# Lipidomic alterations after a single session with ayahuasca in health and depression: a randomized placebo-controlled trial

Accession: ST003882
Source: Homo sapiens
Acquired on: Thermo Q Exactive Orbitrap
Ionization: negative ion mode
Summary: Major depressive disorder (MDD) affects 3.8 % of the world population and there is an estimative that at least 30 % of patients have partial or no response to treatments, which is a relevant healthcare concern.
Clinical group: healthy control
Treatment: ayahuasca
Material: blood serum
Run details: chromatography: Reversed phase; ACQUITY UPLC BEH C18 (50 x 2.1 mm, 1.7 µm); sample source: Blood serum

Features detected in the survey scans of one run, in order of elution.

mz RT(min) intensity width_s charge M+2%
357.9743 3.70 6.9e4 7 - -
523.0199 3.70 6.8e4 4 - -
271.9254 3.70 6.5e4 9 - -
236.9530 3.71 1.6e5 56 - -
125.9000 3.71 1.0e5 16 - -
367.8856 3.71 8.3e4 99 - -
352.8572 3.71 6.8e4 7 - -
214.9684 3.71 6.7e4 15 - -
373.8974 3.72 3.3e5 146 - -
188.0352 3.72 1.6e5 87 - -
410.1620 3.72 7.4e4 21 - -
116.9208 3.72 7.2e4 15 - -
175.0975 3.73 8.5e4 63 - -
334.8966 3.74 3.6e5 146 - -
141.0111 3.74 2.6e5 14 - -
189.9795 3.74 7.4e4 18 - -
301.1655 3.74 7.1e4 22 - -
229.1077 3.74 6.9e4 10 - -
550.8397 3.74 6.6e4 9 - -
264.9461 3.76 2.0e5 43 - -
217.0171 3.76 1.5e5 12 - -
122.0248 3.76 7.5e4 12 - -
194.9060 3.76 7.0e4 10 - -
313.1651 3.76 7.0e4 9 - -
213.1134 3.76 6.6e4 10 - -
122.0328 3.77 8.8e4 23 - -
271.1188 3.77 8.0e4 78 - -
216.9857 3.77 7.6e4 13 - -
225.1494 3.77 7.4e4 7 - -
167.0713 3.77 7.0e4 18 - -
193.0869 3.77 6.5e4 13 - -
348.8755 3.79 2.4e5 144 - -
216.9158 3.79 1.3e5 18 - -
289.9085 3.82 1.7e5 106 - -
216.9888 3.82 1.4e5 12 - -
168.0302 3.82 9.8e4 57 - -
317.1604 3.82 9.2e4 36 - -
452.8736 3.82 7.8e4 47 - -
190.8945 3.83 2.2e5 70 - -
385.9704 3.83 1.7e5 85 - -
146.9604 3.83 1.6e5 26 - -
358.9513 3.83 8.4e4 17 - -
334.9928 3.83 7.8e4 15 - -
141.0110 3.84 2.3e5 8 - -
512.8384 3.84 1.1e5 11 - -
225.1133 3.84 7.9e4 10 - -
272.9227 3.84 6.9e4 12 - -
257.1395 3.85 7.9e4 12 - -
173.0454 3.85 7.4e4 15 - -
345.1554 3.85 7.3e4 23 - -
314.8733 3.85 7.2e4 16 - -
114.9363 3.85 7.0e4 12 - -
375.1660 3.85 6.7e4 12 - -
253.1443 3.85 6.5e4 16 - -
171.0663 3.85 6.5e4 6 - -
139.0231 3.87 7.4e4 18 - -
172.1060 3.87 6.8e4 16 - -
235.9209 3.87 6.5e4 4 - -
209.9341 3.88 2.6e5 173 - -
412.9501 3.88 1.2e5 46 - -
163.0400 3.88 8.0e4 69 - -
413.2214 3.88 6.6e4 4 - -
221.8001 3.88 6.5e4 11 - -
257.2396 3.89 8.5e4 29 - -
268.9014 3.90 3.0e5 209 - -
165.0193 3.90 7.3e4 17 - -
223.7984 3.92 6.6e4 8 - -
444.8637 3.93 1.0e5 12 - -
194.9059 3.93 9.1e4 48 - -
127.8973 3.93 7.2e4 6 - -
141.0114 3.94 2.5e5 15 - -
194.9399 3.94 6.5e4 12 - -
146.9600 3.95 1.5e5 12 - -
306.0266 3.95 7.4e4 7 - -
230.0280 3.95 7.2e4 18 - -
147.9701 3.95 7.2e4 16 - -
320.9961 3.95 6.9e4 8 - -
237.9505 3.96 1.4e5 12 - -
255.1237 3.96 6.8e4 32 - -
417.3219 3.96 6.8e4 15 - -
381.0327 3.96 6.8e4 10 - -
249.1496 3.96 6.6e4 27 - -
296.9200 3.96 6.5e4 7 - -
234.9287 3.98 1.2e5 34 - -
136.9359 3.99 7.4e4 21 - -
123.0564 3.99 7.2e4 29 - -
270.8985 4.00 1.4e5 120 - -
187.1340 4.00 7.4e4 40 - -
357.1918 4.01 8.6e4 69 - -
376.9437 4.01 8.2e4 61 - -
169.0169 4.01 7.0e4 7 - -
357.9744 4.01 6.8e4 11 - -
314.8733 4.03 8.2e4 43 - -
146.9740 4.03 7.8e4 27 - -
274.8797 4.03 7.3e4 24 - -
520.2415 4.03 6.9e4 4 - -
294.9424 4.03 6.8e4 20 - -
125.9001 4.04 1.3e5 23 - -
334.9929 4.04 8.8e4 31 - -
171.0663 4.04 7.7e4 42 - -
254.9067 4.04 6.8e4 24 - -
406.9359 4.05 9.1e4 42 - -
165.0408 4.06 8.3e4 14 - -
140.9863 4.06 8.0e4 16 - -
352.8568 4.06 6.8e4 26 - -
332.8837 4.07 9.4e4 48 - -
194.9399 4.10 9.2e4 32 - -
122.0329 4.10 9.0e4 18 - -
436.8585 4.10 6.6e4 14 - -
300.2625 4.11 8.7e4 7 - -
145.0870 4.11 7.9e4 40 - -
517.0034 4.11 7.5e4 10 - -
216.9155 4.12 9.4e4 20 - -
494.8279 4.12 7.7e4 32 - -
127.0765 4.12 6.5e4 12 - -
159.0148 4.13 6.9e4 18 - -
225.1132 4.15 9.4e4 23 - -
209.0043 4.15 8.3e4 39 - -
256.9580 4.15 7.7e4 65 - -
457.9978 4.16 6.4e4 25 - -
255.9605 4.17 1.1e5 36 - -
358.9514 4.17 8.8e4 17 - -
188.9718 4.17 7.5e4 10 - -
217.1081 4.17 7.1e4 30 - -
114.9363 4.18 7.5e4 20 - -
259.1552 4.18 7.4e4 6 - -
139.0230 4.18 6.8e4 15 - -
146.9601 4.20 1.6e5 17 - -
216.9886 4.20 1.2e5 7 - -
572.8047 4.20 9.0e4 58 - -
261.1344 4.20 6.5e4 15 - -
256.9193 4.21 1.6e5 140 - -
283.1551 4.21 8.3e4 14 - -
221.1819 4.21 7.0e4 4 - -
298.1563 4.22 7.2e4 18 - -
431.2284 4.22 6.9e4 15 - -
227.0926 4.22 6.5e4 10 - -
229.1443 4.23 7.4e4 8 - -
401.2181 4.23 7.1e4 32 - -
141.0112 4.24 2.6e5 20 - -
146.9600 4.24 1.6e5 8 - -
230.9345 4.24 6.8e4 35 - -
493.3383 4.26 9.3e4 22 - -
165.0193 4.26 7.7e4 10 - -
141.0613 4.27 1.3e5 21 - -
157.9941 4.27 8.1e4 34 - -
231.0873 4.27 7.5e4 39 - -
424.1780 4.27 7.1e4 5 - -
213.1133 4.27 6.9e4 7 - -
534.8204 4.28 6.4e4 24 - -
222.9765 4.29 6.9e4 32 - -
146.9600 4.31 1.7e5 12 - -
293.9456 4.31 8.3e4 35 - -
230.0279 4.31 8.2e4 25 - -
376.8910 4.31 7.7e4 5 - -
475.2546 4.31 7.1e4 5 - -
217.0137 4.32 2.8e5 18 - -
141.0226 4.32 2.5e5 48 - -
130.9922 4.32 1.9e5 73 - -
147.0132 4.32 7.7e4 104 - -
472.9167 4.32 7.0e4 5 - -
172.9655 4.32 6.7e4 10 - -
371.1707 4.32 6.6e4 6 - -
418.9129 4.33 9.3e4 82 - -
229.0446 4.33 7.3e4 38 - -
316.9251 4.35 8.7e4 51 - -
161.0455 4.37 8.7e4 32 - -
471.2814 4.37 8.3e4 5 - -
470.8846 4.37 7.2e4 4 - -
125.8999 4.38 1.1e5 5 - -
490.2501 4.38 8.7e4 17 - -
389.1816 4.38 7.4e4 5 - -
217.0859 4.39 1.1e5 5 - -
157.0354 4.39 6.9e4 25 - -
507.3537 4.40 8.5e4 10 - -
274.9621 4.40 7.1e4 12 - -
136.8630 4.40 7.0e4 23 - -
221.1818 4.40 6.8e4 7 - -
436.8583 4.40 6.7e4 5 - -
178.0954 4.42 9.2e4 130 - -
111.0200 4.42 7.3e4 31 - -
223.0282 4.42 6.4e4 7 - -
367.8855 4.43 7.2e4 12 - -
345.1553 4.43 6.7e4 16 - -
201.0159 4.43 6.6e4 9 - -
125.9003 4.45 1.5e5 7 - -
301.1655 4.45 6.7e4 18 - -
396.8763 4.46 7.0e4 37 - -
169.1234 4.46 6.6e4 14 - -
257.2395 4.48 9.3e4 9 - -
131.0614 4.48 6.7e4 19 - -
183.0046 4.49 7.2e4 26 - -
229.1443 4.49 7.2e4 18 - -
341.1960 4.50 7.0e4 7 - -
146.9602 4.51 1.6e5 17 - -
116.0798 4.51 6.9e4 56 - -
217.0173 4.53 1.2e5 24 - -
329.1605 4.53 9.5e4 42 - -
146.9191 4.53 7.1e4 17 - -
444.8636 4.53 7.0e4 16 - -
